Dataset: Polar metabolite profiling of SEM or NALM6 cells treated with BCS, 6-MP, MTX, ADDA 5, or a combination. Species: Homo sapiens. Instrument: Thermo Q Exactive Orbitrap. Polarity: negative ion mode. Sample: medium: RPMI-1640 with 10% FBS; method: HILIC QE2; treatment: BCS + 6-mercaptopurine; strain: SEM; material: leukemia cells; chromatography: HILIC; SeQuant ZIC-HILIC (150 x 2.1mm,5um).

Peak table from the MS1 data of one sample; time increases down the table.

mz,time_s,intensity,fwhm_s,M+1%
381.079,472,4.6e5,10,-
382.063,472,4.4e5,6,-
401.058,472,3.3e5,7,-
398.058,472,3.2e5,7,-
364.052,472,2.4e5,9,-
206.031,472,2.6e6,7,5
87.009,472,2.6e6,7,-
101.025,472,2.1e6,7,-
111.010,472,1.8e6,9,-
99.009,472,1.6e6,9,-
209.031,472,1.5e6,7,-
383.047,472,1.3e6,6,15
85.030,472,1.1e6,7,-
118.016,472,1.0e6,9,-
133.016,472,8.4e5,6,-
145.016,472,7.3e5,7,-
89.024,472,7.3e5,6,-
119.036,472,7.3e5,7,-
117.021,472,6.0e5,7,-
172.026,472,5.9e5,7,-
71.014,472,5.8e5,7,-
83.014,472,5.0e5,6,-
159.031,472,4.2e5,7,-
161.010,472,3.6e5,6,-
128.000,472,3.1e5,6,-
218.031,472,3.0e5,7,-
189.005,472,2.5e5,6,-
112.990,472,2.0e5,6,-
94.981,474,2.0e6,6,-
403.061,474,1.5e6,9,-
305.052,474,7.8e5,11,-
154.016,474,6.4e5,34,-
408.060,474,6.0e5,9,18
189.053,474,5.3e5,10,-
234.062,474,4.9e5,7,-
357.095,474,4.7e5,6,19
100.040,474,4.0e5,6,-
377.073,474,3.8e5,10,-
110.026,474,3.6e5,18,-
405.060,474,3.3e5,10,-
122.026,474,3.2e5,25,-
272.089,474,3.2e5,10,-
350.073,474,2.8e5,4,-
427.054,474,2.8e5,13,-
263.041,474,2.6e5,8,-
74.025,474,2.6e5,6,-
135.058,474,2.5e5,21,-
248.078,474,2.4e5,9,-
391.052,474,2.1e5,9,-
616.088,474,2.1e5,7,-
200.999,474,2.1e5,10,-
224.003,474,2.0e5,6,-
165.020,474,1.8e5,10,-
251.998,474,1.7e5,10,-
332.063,474,1.7e5,11,-
303.036,475,5.4e5,12,-
389.054,475,4.1e5,11,-
504.082,475,4.0e5,11,16
408.047,475,3.1e5,10,-
360.072,475,2.0e5,6,-
350.054,475,1.7e5,6,-
181.993,475,2.0e6,12,-
275.979,475,1.8e6,3,-
274.000,475,1.7e6,3,-
273.976,475,1.7e6,3,-
303.975,475,1.1e6,7,13
167.006,475,1.0e6,12,-
228.013,475,8.4e5,3,-
232.974,475,7.0e5,2,-
245.972,475,6.8e5,4,-
106.997,475,6.2e5,15,-
193.008,475,5.7e5,6,-
242.982,475,5.3e5,2,-
168.985,475,4.8e5,6,-
111.021,475,4.5e5,16,-
352.972,475,4.2e5,3,-
233.982,475,3.9e5,2,-
321.001,475,3.5e5,3,-
380.986,475,3.4e5,3,-
366.987,475,3.2e5,6,23
114.021,475,3.0e5,10,-
165.998,475,2.8e5,6,-
230.982,475,2.5e5,6,-
290.100,475,2.1e5,3,-
321.985,475,1.8e5,6,-
426.938,476,5.5e5,9,14
334.059,476,2.6e5,7,-
431.077,476,2.6e5,19,-
364.070,476,1.9e5,7,-
790.941,476,1.4e6,12,-
260.993,479,1.9e6,3,11
276.988,479,1.9e6,6,8
586.993,479,1.5e6,7,25
625.951,479,9.3e5,3,24
277.944,479,5.2e5,3,-
394.757,479,3.0e5,8,-
398.955,479,2.9e5,4,-
416.947,479,2.0e5,17,-
641.945,479,1.9e5,4,-
106.042,479,7.1e5,4,-
350.976,481,2.0e6,4,-
80.965,481,1.2e6,6,-
362.042,482,2.1e6,7,-
378.049,482,1.9e6,6,11
477.070,482,8.2e5,4,20
433.080,482,6.3e5,6,-
361.058,482,6.1e5,6,-
377.053,482,5.2e5,6,-
375.038,482,4.8e5,7,-
276.041,482,4.4e5,6,-
336.074,482,3.7e5,6,-
397.007,482,3.5e5,6,-
465.070,482,3.2e5,6,-
393.050,482,2.8e5,6,-
455.040,482,2.7e5,7,-
495.080,482,2.7e5,11,-
328.068,482,2.6e5,13,-
379.033,482,2.5e5,7,-
333.028,482,2.3e5,6,-
432.083,482,2.2e5,6,-
345.028,482,2.1e5,11,-
476.073,482,1.8e5,6,-
449.075,482,1.8e5,6,-
362.054,482,2.0e6,4,12
277.037,482,1.7e6,6,10
320.063,482,1.4e6,10,-
327.048,482,1.2e6,4,14
380.053,482,1.1e6,6,-
346.078,482,1.1e6,6,15
380.065,482,8.7e5,7,14
255.233,482,7.8e5,6,23
287.052,482,6.4e5,4,-
299.046,482,5.0e5,9,-
255.063,482,4.9e5,4,-
376.051,482,4.8e5,13,-
355.052,482,4.4e5,6,-
165.030,482,4.0e5,4,-
104.008,482,3.6e5,4,-
151.998,482,3.3e5,10,-
379.068,482,2.7e5,7,-
247.094,482,2.6e5,4,-
319.067,482,2.4e5,6,-
91.022,482,2.3e5,6,-
542.045,482,2.2e5,10,-
81.046,482,2.1e5,6,-
270.008,482,1.9e5,9,-
318.064,482,1.9e5,13,-
319.079,482,1.9e5,25,-
243.062,482,1.7e5,6,-
260.992,484,2.2e6,3,11
276.988,484,1.6e6,4,-
153.068,484,8.4e5,6,-
123.058,484,8.2e5,6,-
232.974,484,5.9e5,4,-
121.001,484,3.0e5,4,-
189.022,484,3.0e5,4,-
227.005,484,2.9e5,8,-
219.176,484,1.8e5,7,-
303.975,485,1.3e6,4,-
273.976,485,1.2e6,4,-
275.980,485,1.1e6,4,-
261.981,485,5.6e5,4,-
233.982,485,3.4e5,5,-
395.001,485,3.0e5,6,-
242.982,485,2.8e5,5,-
410.960,485,2.7e5,6,-
245.982,485,2.6e5,5,-
362.085,485,2.1e5,9,-
403.555,485,2.1e5,7,-
290.057,488,4.4e5,12,-
121.042,488,3.9e5,15,-
222.063,488,3.8e5,4,-
247.063,488,2.9e5,10,-
415.100,488,1.7e5,7,-
373.070,490,1.9e6,4,19
369.014,490,1.6e6,7,-
291.053,490,1.5e6,13,10
109.042,490,9.5e5,13,-
229.959,490,7.7e5,4,8
255.233,490,6.9e5,3,-
367.069,490,6.8e5,7,18
291.084,490,6.7e5,4,-
283.264,490,6.2e5,3,-
157.063,490,6.1e5,9,-
246.062,490,6.0e5,4,-
402.992,490,5.2e5,7,-
372.073,490,5.1e5,6,-
353.054,490,4.9e5,15,-
153.032,490,4.8e5,10,-
341.975,490,4.4e5,6,-
446.991,490,4.1e5,14,-
353.009,490,4.1e5,9,-
292.068,490,3.3e5,7,-
393.079,490,2.9e5,6,-
259.046,490,2.8e5,4,-
258.023,490,2.2e5,9,-
328.014,490,2.2e5,6,-
273.062,490,2.2e5,7,-
321.066,490,1.9e5,13,-
387.066,490,1.8e5,6,-
